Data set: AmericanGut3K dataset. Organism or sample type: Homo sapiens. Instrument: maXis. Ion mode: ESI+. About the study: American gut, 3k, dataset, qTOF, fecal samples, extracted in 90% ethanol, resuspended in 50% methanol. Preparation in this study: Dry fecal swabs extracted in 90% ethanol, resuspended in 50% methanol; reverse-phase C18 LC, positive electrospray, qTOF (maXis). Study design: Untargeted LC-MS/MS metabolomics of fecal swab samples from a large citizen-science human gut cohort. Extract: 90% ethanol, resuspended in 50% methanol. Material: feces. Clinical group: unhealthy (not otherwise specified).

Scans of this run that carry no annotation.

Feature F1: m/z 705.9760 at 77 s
313.2100  10, 340.9647  15, 393.9759  12, 465.4648  13, 571.7215  11, 602.0289  22, 622.0539  17, 624.0348  12, 644.0137  100, 705.9846  60

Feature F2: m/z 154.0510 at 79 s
106.9927  7, 126.0564  8, 127.0742  6, 132.0798  9, 135.0083  8, 135.9297  7, 154.0513  100

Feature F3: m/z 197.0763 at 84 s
97.0221  15, 98.0225  9, 110.9751  10, 115.0333  100, 116.0498  9, 147.0502  34, 156.0538  99, 165.0594  9, 175.0301  26, 193.0364  12

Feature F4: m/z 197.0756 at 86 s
88.0197  8, 97.0231  22, 106.0285  35, 115.0338  80, 147.0334  10, 147.0498  16, 156.0565  100, 156.0849  8, 175.0267  18, 193.0404  14

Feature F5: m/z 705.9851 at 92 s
263.0865  9, 273.0609  10, 281.0352  10, 317.0998  12, 461.9908  10, 582.0342  9, 602.0289  11, 644.0107  100, 645.0078  21, 705.9818  76

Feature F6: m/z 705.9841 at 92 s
475.9942  8, 574.4531  7, 601.9673  6, 602.0326  15, 611.1483  6, 622.0226  13, 644.0096  100, 645.0219  9, 646.0134  10, 705.9781  37

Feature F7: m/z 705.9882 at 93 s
84.9619  13, 210.1237  8, 394.0488  9, 549.2866  10, 569.0542  9, 582.0204  10, 602.0234  26, 622.0294  9, 644.0133  100, 705.9803  84

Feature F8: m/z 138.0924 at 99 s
94.0655  9, 123.0101  9, 126.9708  10, 138.0918  100

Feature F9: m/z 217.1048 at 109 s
128.9882  8, 166.0619  13, 176.9411  7, 207.0591  5, 217.1041  100

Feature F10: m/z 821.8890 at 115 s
374.9841  33, 449.0199  29, 500.8741  23, 528.8698  18, 602.9098  31, 626.7735  28, 730.8235  17, 803.8729  100, 804.8771  17, 821.8875  76

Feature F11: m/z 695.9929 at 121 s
249.0937  12, 284.9242  16, 341.1585  14, 343.9428  16, 374.9817  17, 375.9902  19, 466.0487  44, 556.6107  16, 677.9796  100, 695.9861  52

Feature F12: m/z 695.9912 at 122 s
249.0885  57, 309.1136  17, 323.1230  31, 340.1485  31, 466.0529  28, 500.8780  47, 530.8981  19, 677.9770  83, 678.9756  38, 695.9913  100

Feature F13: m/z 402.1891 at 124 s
136.0389  14, 276.1157  7, 283.1282  20, 311.1250  81, 312.1287  16, 329.1402  26, 346.9962  7, 378.0001  7, 384.1736  10, 402.1879  100

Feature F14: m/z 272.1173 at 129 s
113.0572  40, 121.0289  37, 157.0752  33, 165.1034  40, 226.1194  36, 227.0605  65, 227.1165  47, 229.1516  100, 253.1227  65, 253.1523  38

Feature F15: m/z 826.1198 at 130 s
188.0697  21, 189.0730  9, 205.0972  31, 206.0950  4, 455.9841  4, 540.0085  8, 558.1208  4, 622.0292  100, 623.0329  22, 624.0547  4

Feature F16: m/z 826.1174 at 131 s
146.0598  4, 188.0711  22, 205.0972  26, 206.0976  3, 415.9788  4, 477.9882  4, 540.0006  6, 558.0146  4, 622.0290  100, 623.0303  14

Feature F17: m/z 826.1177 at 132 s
188.0693  27, 205.0973  22, 206.1040  6, 207.1024  7, 393.9637  6, 540.0044  8, 621.9729  7, 622.0305  100, 623.0324  18, 717.7615  5

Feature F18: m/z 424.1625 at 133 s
205.0778  11, 229.0710  18, 246.1329  11, 260.1128  35, 261.1241  100, 262.1256  34, 279.1368  12, 292.0988  13, 391.0015  14, 424.1570  42

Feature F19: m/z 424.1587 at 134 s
191.0656  7, 216.0595  11, 221.0468  5, 229.0716  19, 260.1135  20, 261.1234  100, 262.1319  9, 381.2350  5, 406.1664  5, 424.1582  19

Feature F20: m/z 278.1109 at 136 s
121.1042  48, 130.0656  54, 131.0741  55, 139.0507  49, 149.0250  52, 151.0745  63, 228.1271  49, 244.9807  75, 260.1098  78, 276.1082  100

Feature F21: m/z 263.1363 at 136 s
120.0567  3, 217.1084  4, 261.1313  100, 263.1354  41

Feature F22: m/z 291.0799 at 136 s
88.0830  12, 229.0056  13, 230.0526  31, 245.1194  13, 249.0506  14, 268.1037  13, 274.0985  18, 289.0829  100, 289.1155  16, 291.0821  42

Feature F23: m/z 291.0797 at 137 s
136.0742  7, 159.0756  8, 167.0140  6, 231.0930  16, 248.0609  7, 273.1206  9, 274.1385  11, 275.0618  8, 280.9180  6, 289.0880  100

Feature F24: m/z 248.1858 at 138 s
89.0792  13, 100.0810  8, 168.0773  7, 178.0871  7, 183.0669  7, 203.0418  7, 237.9691  8, 239.0574  9, 243.0129  8, 248.1866  100

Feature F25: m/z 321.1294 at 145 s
261.1302  7, 319.1368  100, 321.1320  24

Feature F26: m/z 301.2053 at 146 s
89.0600  22, 133.0857  26, 177.1118  12, 195.1235  3, 239.1496  3, 283.1750  100, 284.1787  13

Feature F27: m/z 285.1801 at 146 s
89.0597  100, 90.0640  19, 133.0855  63, 134.0896  26, 177.1091  16, 178.1152  11, 214.1107  14, 215.1206  7, 283.1728  36, 285.1825  9

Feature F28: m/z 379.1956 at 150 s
89.9178  4, 99.0652  4, 177.0520  7, 216.0775  4, 217.0395  3, 223.0489  3, 317.0777  6, 334.1427  3, 377.1422  14, 379.1931  100

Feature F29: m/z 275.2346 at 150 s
110.0892  6, 112.0834  6, 112.8392  6, 156.1377  100, 157.1400  17, 189.0266  7, 232.0737  9, 233.0112  17, 251.0187  7, 275.2346  38

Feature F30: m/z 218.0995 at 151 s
84.9597  17, 97.0648  15, 113.0372  34, 122.0413  41, 153.0191  12, 161.0642  64, 170.0707  100, 171.0347  11, 189.0443  14, 207.0559  14

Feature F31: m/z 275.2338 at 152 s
98.0621  18, 110.0530  9, 133.1032  17, 144.9926  9, 156.1387  100, 210.1570  9, 218.1078  11, 232.1063  9, 251.0230  13, 275.2349  56

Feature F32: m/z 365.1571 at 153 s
207.0126  3, 207.0523  5, 259.1102  2, 290.0794  3, 305.1600  11, 306.1575  4, 340.1544  2, 347.1599  3, 363.1630  79, 365.1576  100

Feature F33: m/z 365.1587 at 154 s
305.1566  9, 363.1628  100, 365.1586  25

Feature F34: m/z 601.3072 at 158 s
91.0579  6, 337.0482  6, 373.2235  6, 437.2461  12, 478.7105  7, 495.5742  7, 542.6105  7, 558.0167  9, 598.2144  7, 601.3062  100

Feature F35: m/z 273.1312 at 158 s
94.0685  10, 106.0372  8, 108.0500  9, 120.0800  9, 149.0612  8, 183.0475  9, 211.1296  9, 228.1284  10, 244.0154  14, 273.1320  100

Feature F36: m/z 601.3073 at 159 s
206.0268  10, 237.1580  10, 292.0962  10, 293.1606  12, 319.1255  13, 383.4005  17, 407.1282  10, 582.1826  11, 599.3088  19, 601.3029  100

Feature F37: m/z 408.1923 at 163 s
349.1835  60, 350.1857  10, 408.1922  100

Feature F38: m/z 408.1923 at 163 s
349.1835  44, 350.1866  5, 408.1916  100

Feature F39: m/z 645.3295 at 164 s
227.1655  4, 243.0922  5, 258.1046  5, 299.1641  4, 329.1470  4, 372.2258  6, 446.0988  4, 544.2836  4, 643.3005  5, 645.3297  100

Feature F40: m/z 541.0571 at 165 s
92.0496  3, 108.0439  2, 156.0120  59, 157.0135  3, 158.0096  4, 271.0323  100, 272.0354  15, 273.0255  7, 326.9997  2, 345.0013  2

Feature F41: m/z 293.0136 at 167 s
101.9883  6, 153.0294  8, 189.0997  9, 223.0295  10, 225.0164  6, 243.0980  6, 245.0918  6, 245.9762  8, 249.1259  12, 293.0125  100

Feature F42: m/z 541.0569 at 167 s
155.0671  4, 156.0116  31, 157.0129  5, 227.1049  6, 243.1268  3, 271.0315  100, 272.0369  15, 273.0265  5, 461.9253  2, 521.2735  3

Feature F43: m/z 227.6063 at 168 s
139.0520  13, 145.0173  22, 161.0656  74, 163.0294  40, 181.0340  11, 183.0776  68, 189.0425  27, 205.0907  100, 207.0548  48, 225.0791  8

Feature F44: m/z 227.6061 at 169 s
139.0529  21, 145.0172  19, 161.0677  30, 163.0289  24, 174.0739  13, 181.0389  14, 183.0797  39, 189.0443  31, 205.0913  100, 207.0541  33

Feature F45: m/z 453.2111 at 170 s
393.2090  9, 451.2150  100, 453.2133  18

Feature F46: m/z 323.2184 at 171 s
113.0850  10, 122.0578  5, 135.0649  9, 180.1253  19, 181.0980  22, 194.1168  40, 227.1052  6, 303.1974  6, 321.2005  27, 323.2206  100

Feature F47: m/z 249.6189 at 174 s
132.0826  14, 145.0200  23, 161.0669  54, 163.0280  18, 183.0784  34, 188.0709  32, 205.0927  35, 207.0561  41, 227.1040  100, 233.0683  57

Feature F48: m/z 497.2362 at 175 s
155.0679  2, 437.2325  8, 495.2396  71, 497.2373  100

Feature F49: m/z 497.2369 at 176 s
437.2352  11, 495.2408  100, 497.2380  20

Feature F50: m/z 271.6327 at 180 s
145.0183  42, 161.0656  25, 189.0431  37, 196.0854  26, 205.0916  31, 207.0546  57, 227.1063  37, 233.0720  49, 249.1177  100, 251.0796  49

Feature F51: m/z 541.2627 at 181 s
481.2628  11, 482.2647  4, 539.2677  100, 541.2649  23

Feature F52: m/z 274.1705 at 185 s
89.0604  100, 90.0629  34, 111.0723  21, 124.0825  57, 133.0836  73, 148.0631  20, 155.1002  29, 177.1083  34, 221.1392  24, 274.1696  71

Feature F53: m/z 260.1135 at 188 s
96.0554  9, 123.0421  10, 130.0464  5, 136.0163  4, 138.0787  57, 139.0797  6, 156.0886  8, 237.0009  6, 237.0784  5, 260.1147  100

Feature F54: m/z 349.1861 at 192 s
88.0496  13, 89.0574  31, 129.0558  15, 133.0876  27, 204.0648  18, 208.1009  25, 230.1160  15, 303.1465  17, 347.1302  21, 347.1623  100

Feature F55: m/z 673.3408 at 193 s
87.0450  4, 89.0608  5, 125.0573  2, 133.0854  8, 177.1096  3, 347.1543  4, 613.3415  6, 614.3377  3, 671.3474  51, 673.3397  100

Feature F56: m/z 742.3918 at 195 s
738.4376  2, 742.3923  100

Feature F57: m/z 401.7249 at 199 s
89.0610  82, 99.0450  25, 133.0857  100, 177.1111  42, 230.1166  33, 252.1251  29, 274.1450  25, 382.2234  23, 393.2126  100, 394.2130  26

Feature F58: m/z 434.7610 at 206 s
87.0450  18, 89.0606  100, 133.0855  74, 144.0774  11, 166.0913  11, 177.1117  18, 241.1380  11, 274.1406  16, 305.1585  14, 426.2479  25

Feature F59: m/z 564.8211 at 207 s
89.0608  52, 133.0863  62, 177.1128  30, 393.2094  21, 545.3152  21, 545.8207  21, 554.3347  19, 556.3095  100, 556.8118  71, 557.3126  22

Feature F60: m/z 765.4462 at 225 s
89.0600  61, 133.0856  80, 177.1126  52, 754.4299  63, 754.9302  34, 755.4341  21, 762.4118  30, 762.9382  100, 763.4413  68, 763.9435  45

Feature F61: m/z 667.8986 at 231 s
89.0596  90, 133.0854  100, 155.0997  24, 177.1109  57, 199.1234  27, 221.1396  44, 243.1514  24, 656.9077  26, 665.4245  24, 667.9012  69

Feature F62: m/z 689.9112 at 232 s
89.0603  50, 133.0852  61, 155.1024  14, 177.1121  20, 678.9249  15, 681.4005  23, 681.8989  17, 687.4363  56, 687.9374  23, 689.9124  100

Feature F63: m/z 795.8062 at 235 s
87.0435  19, 89.0606  100, 133.0867  84, 177.1136  50, 283.1755  28, 327.2019  41, 371.2237  28, 415.2532  24, 459.2773  20, 481.2675  20

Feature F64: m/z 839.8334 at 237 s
87.0450  22, 89.0607  79, 133.0871  100, 177.1116  76, 221.1389  22, 283.1755  27, 371.2311  22, 393.2097  20, 503.3120  22, 569.3181  22

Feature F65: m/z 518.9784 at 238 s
89.0591  74, 102.0675  15, 124.0803  20, 133.0862  100, 146.0947  14, 155.1003  35, 166.0898  15, 177.1120  56, 199.1276  16, 221.1387  29

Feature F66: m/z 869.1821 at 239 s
89.0603  89, 133.0854  100, 177.1115  53, 283.1772  25, 309.1925  22, 371.2275  32, 415.2512  19, 437.2321  21, 481.2632  22, 525.2863  38

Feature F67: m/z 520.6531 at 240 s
89.0597  66, 102.0689  29, 117.0921  12, 124.0811  25, 133.0871  100, 146.0977  13, 155.0997  29, 177.1125  44, 199.1266  16, 221.1371  16

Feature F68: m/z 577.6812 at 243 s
89.0597  53, 102.0670  13, 124.0815  15, 133.0858  100, 155.1004  22, 177.1123  54, 188.1038  14, 199.1290  18, 221.1387  26, 246.9245  17

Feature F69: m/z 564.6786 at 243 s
87.0432  22, 89.0605  78, 102.0650  19, 133.0865  100, 155.0986  22, 168.1104  21, 177.1121  53, 178.1171  13, 221.1391  40, 243.1519  19

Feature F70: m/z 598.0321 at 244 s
80.0553  29, 89.0601  63, 133.0845  100, 144.0785  25, 177.1130  67, 188.1059  26, 221.1352  25, 232.1308  37, 592.6917  24, 594.0098  26

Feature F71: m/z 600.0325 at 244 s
87.0425  21, 89.0604  100, 124.0830  42, 133.0873  85, 146.0953  21, 177.1134  99, 188.1022  28, 221.1433  23, 232.1318  25, 254.1442  23

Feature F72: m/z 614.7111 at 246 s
87.0454  25, 89.0605  94, 117.0930  21, 133.0867  54, 177.1120  100, 199.1235  18, 221.1374  24, 265.1664  17, 309.1970  20, 614.7038  18

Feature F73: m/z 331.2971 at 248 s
120.1012  3, 133.0650  4, 155.1404  3, 212.2019  100, 213.2055  22, 254.0974  3, 307.2086  5, 315.2051  3, 317.1308  3, 331.2960  57

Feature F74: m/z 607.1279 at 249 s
89.0579  26, 100.1136  52, 133.0851  24, 177.1092  26, 237.1320  11, 310.1481  11, 384.0208  14, 391.2233  13, 605.3156  14, 607.1329  100

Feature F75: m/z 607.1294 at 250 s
87.0485  12, 89.0608  28, 100.1116  90, 133.0867  14, 177.1099  9, 221.1385  13, 229.1406  9, 605.2584  12, 605.3478  9, 607.1342  100

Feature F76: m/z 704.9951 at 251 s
133.0852  37, 144.0901  11, 166.0903  13, 177.1105  24, 187.0794  9, 216.0997  13, 372.8212  100, 696.7263  9, 702.7437  23, 704.9965  69

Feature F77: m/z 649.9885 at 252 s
89.0608  15, 133.0871  22, 171.0767  17, 221.1372  12, 372.8210  24, 380.2541  11, 538.8856  12, 643.8559  14, 646.9867  15, 649.9919  100

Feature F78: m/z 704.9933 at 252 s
89.0584  10, 177.1110  9, 188.1038  9, 217.9234  11, 244.1002  11, 372.8181  100, 373.8284  10, 415.2638  8, 633.9347  7, 704.9910  65

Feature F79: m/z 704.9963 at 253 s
89.0606  13, 187.0785  9, 217.9232  15, 221.1442  9, 231.0690  8, 244.0970  14, 372.7820  8, 372.8248  100, 373.8226  14, 704.9992  62

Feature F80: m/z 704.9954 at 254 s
146.0977  5, 177.1135  8, 216.1012  6, 372.8231  100, 373.8250  17, 420.2482  6, 562.3787  5, 701.3862  5, 702.4152  7, 704.9889  66

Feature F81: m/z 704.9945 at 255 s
133.0867  16, 187.0710  8, 217.9167  6, 318.6885  6, 372.7774  8, 372.8214  100, 373.8315  7, 585.3528  6, 703.0533  9, 704.9955  53

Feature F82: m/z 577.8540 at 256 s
87.0481  13, 89.0601  75, 102.0684  21, 124.0813  14, 133.0855  100, 146.0941  26, 155.1010  24, 166.0882  17, 177.1138  58, 221.1360  28

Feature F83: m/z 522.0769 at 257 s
89.0576  6, 133.0837  7, 177.1141  7, 211.1578  5, 243.1518  6, 246.9269  63, 273.1365  5, 519.3080  10, 520.3160  7, 522.0764  100

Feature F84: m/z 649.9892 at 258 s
133.0851  6, 169.0718  6, 187.0763  6, 199.1312  11, 331.1802  6, 372.8199  34, 433.2076  6, 560.8995  11, 646.9871  11, 649.9912  100

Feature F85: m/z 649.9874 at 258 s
89.0588  13, 111.0751  7, 133.0841  10, 177.1169  13, 187.0732  9, 221.1406  7, 301.8592  6, 372.8244  19, 560.9073  7, 649.9871  100

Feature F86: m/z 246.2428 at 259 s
85.0657  13, 107.0451  9, 119.0476  9, 123.0833  11, 124.0894  26, 153.0078  7, 171.0771  8, 228.2351  11, 233.1232  9, 246.2451  100

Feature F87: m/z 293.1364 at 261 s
97.0670  13, 132.1043  11, 151.1125  18, 177.1623  10, 208.0180  11, 225.0733  10, 233.1146  20, 253.0806  17, 277.2205  15, 293.1330  100

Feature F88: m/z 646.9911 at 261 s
89.0578  33, 102.0680  17, 124.0825  18, 133.0853  36, 168.1087  18, 177.1127  28, 199.1266  23, 372.8208  100, 644.0059  22, 646.9891  74

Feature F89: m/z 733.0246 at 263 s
89.0610  22, 100.1126  98, 133.0817  13, 164.1133  12, 166.0912  10, 177.1168  14, 318.2010  12, 480.1425  11, 730.9046  11, 733.0266  100

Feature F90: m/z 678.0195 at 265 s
86.0973  11, 89.0620  20, 100.1153  17, 133.0865  12, 226.1165  15, 368.9672  12, 435.2593  11, 483.2319  12, 676.3329  12, 678.0170  100

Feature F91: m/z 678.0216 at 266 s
100.1131  12, 101.1188  18, 133.0846  19, 674.4266  14, 674.9524  11, 675.0141  17, 675.3824  11, 676.0310  19, 676.3670  11, 678.0203  100

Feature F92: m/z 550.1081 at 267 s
89.0585  7, 100.1093  10, 144.0732  8, 146.0917  8, 188.1026  9, 199.1250  10, 272.9403  13, 298.1624  8, 384.2329  8, 550.1105  100

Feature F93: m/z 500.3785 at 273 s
117.0894  42, 175.1351  20, 233.1691  58, 291.2150  18, 407.1954  17, 483.3467  100, 484.3612  30, 497.2108  14, 497.2539  16, 500.3722  63

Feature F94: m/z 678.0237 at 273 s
100.1122  9, 133.0857  11, 177.1155  11, 178.1154  6, 227.1211  5, 329.1501  5, 445.2380  6, 675.0253  13, 676.0345  7, 678.0192  100

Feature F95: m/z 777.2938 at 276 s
89.0594  10, 146.0931  14, 252.1396  5, 309.1940  5, 377.2367  5, 385.0564  6, 708.7336  5, 718.9230  5, 773.3366  6, 777.2949  100

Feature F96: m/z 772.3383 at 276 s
87.0427  33, 133.0912  16, 177.1162  14, 237.0791  18, 385.0904  100, 386.0992  17, 429.1169  18, 497.2121  20, 768.9880  15, 772.3339  19

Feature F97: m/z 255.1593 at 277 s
132.0554  8, 139.0754  14, 151.1466  10, 167.1466  31, 177.1375  9, 184.9828  8, 195.1355  100, 196.1398  10, 239.1510  14, 255.1631  60

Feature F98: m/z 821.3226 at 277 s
89.0610  5, 133.0822  5, 190.1219  9, 199.1388  7, 375.2008  5, 385.0853  7, 427.2549  5, 800.3688  4, 817.3657  7, 821.3223  100

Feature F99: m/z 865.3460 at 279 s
165.0942  8, 343.2152  9, 386.0933  27, 409.2222  9, 429.1196  14, 521.0776  9, 704.7964  9, 829.4843  8, 861.3922  8, 865.3494  100

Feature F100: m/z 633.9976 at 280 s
87.0428  12, 89.0585  31, 133.0844  19, 175.0996  12, 214.1082  11, 245.9183  13, 372.8239  53, 544.9102  25, 631.3380  12, 633.9921  100

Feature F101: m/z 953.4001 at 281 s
362.8855  9, 407.2305  8, 527.2473  9, 571.1648  8, 600.2255  9, 765.4251  9, 781.0662  10, 929.4535  9, 931.5365  8, 953.4002  100

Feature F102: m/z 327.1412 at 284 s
81.0722  9, 84.0822  8, 95.0154  7, 121.0625  7, 156.0913  7, 157.0652  7, 207.1463  7, 235.1684  11, 281.1379  10, 327.1401  100

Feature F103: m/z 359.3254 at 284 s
91.0573  5, 95.0862  4, 117.0716  5, 121.1012  8, 151.0864  4, 221.1405  4, 240.2323  100, 241.2387  12, 301.1655  4, 359.3263  62

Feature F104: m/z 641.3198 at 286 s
133.0859  10, 301.1566  47, 329.1491  20, 429.1668  43, 430.1739  17, 431.1792  37, 516.2358  100, 517.2400  21, 639.3000  55, 641.3146  53

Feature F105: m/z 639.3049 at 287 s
177.1135  9, 301.1533  29, 329.1474  11, 401.1688  19, 429.1682  39, 431.1810  23, 516.1884  9, 516.2325  56, 637.2893  9, 639.3009  100

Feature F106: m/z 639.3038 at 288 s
124.0779  11, 301.1559  45, 328.1504  19, 401.1699  15, 413.1649  11, 429.1665  50, 431.1765  32, 516.2331  71, 517.2351  24, 639.3018  100

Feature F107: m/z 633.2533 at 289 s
175.0413  6, 249.0579  8, 255.1131  5, 299.1059  6, 299.1401  32, 300.1475  8, 372.8194  26, 544.9082  20, 616.2453  6, 633.2565  100

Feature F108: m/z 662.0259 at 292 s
89.0578  9, 100.1123  9, 124.0788  10, 329.2843  10, 335.2173  8, 372.8229  7, 473.4199  8, 483.0115  8, 660.3694  9, 662.0262  100

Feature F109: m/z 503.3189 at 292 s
149.1050  8, 155.1377  8, 221.1385  9, 267.2112  10, 275.1953  7, 277.1590  9, 337.1727  7, 403.2372  7, 501.2948  21, 503.3173  100

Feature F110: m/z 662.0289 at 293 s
86.0956  8, 100.1126  13, 111.0635  6, 136.0837  6, 161.0058  6, 329.2767  7, 333.2595  7, 372.8230  12, 659.3373  7, 662.0252  100

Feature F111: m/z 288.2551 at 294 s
81.0722  6, 83.0502  6, 88.0789  10, 153.1260  12, 159.1167  5, 226.2141  12, 243.2489  8, 270.2494  7, 280.1079  5, 288.2536  100

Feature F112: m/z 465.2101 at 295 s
101.0606  17, 131.0865  13, 145.1008  22, 147.1154  11, 285.1442  9, 405.1829  34, 407.2075  12, 462.2955  14, 463.3060  12, 465.2103  100

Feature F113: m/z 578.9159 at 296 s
147.0442  43, 217.9236  18, 237.0545  24, 265.0510  85, 297.0872  14, 372.8227  100, 373.8294  34, 391.9615  36, 560.8991  72, 578.9081  17

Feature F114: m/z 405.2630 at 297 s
100.0895  8, 147.0843  9, 175.1080  7, 217.1293  7, 295.9822  8, 329.2445  9, 347.2121  8, 388.2930  7, 403.2452  28, 405.2608  100

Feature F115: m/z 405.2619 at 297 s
144.0964  3, 191.1799  3, 205.0793  3, 289.1127  3, 343.2798  4, 365.8473  4, 368.1760  3, 390.2243  3, 403.2460  21, 405.2619  100

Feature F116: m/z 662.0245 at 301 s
86.0934  6, 100.1114  5, 124.0860  6, 133.0889  4, 177.1108  8, 347.8567  5, 387.2300  5, 583.2902  5, 660.0070  14, 662.0237  100

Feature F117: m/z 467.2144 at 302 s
81.0722  18, 119.0845  20, 133.1026  16, 147.1167  100, 148.1204  21, 205.1625  17, 347.1866  40, 407.2054  51, 409.1820  33, 465.2071  20

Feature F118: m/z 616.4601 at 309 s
117.0924  73, 212.9152  56, 243.9411  62, 246.9167  61, 247.9341  75, 269.9381  89, 393.9751  81, 540.0048  87, 558.0194  73, 616.4653  100
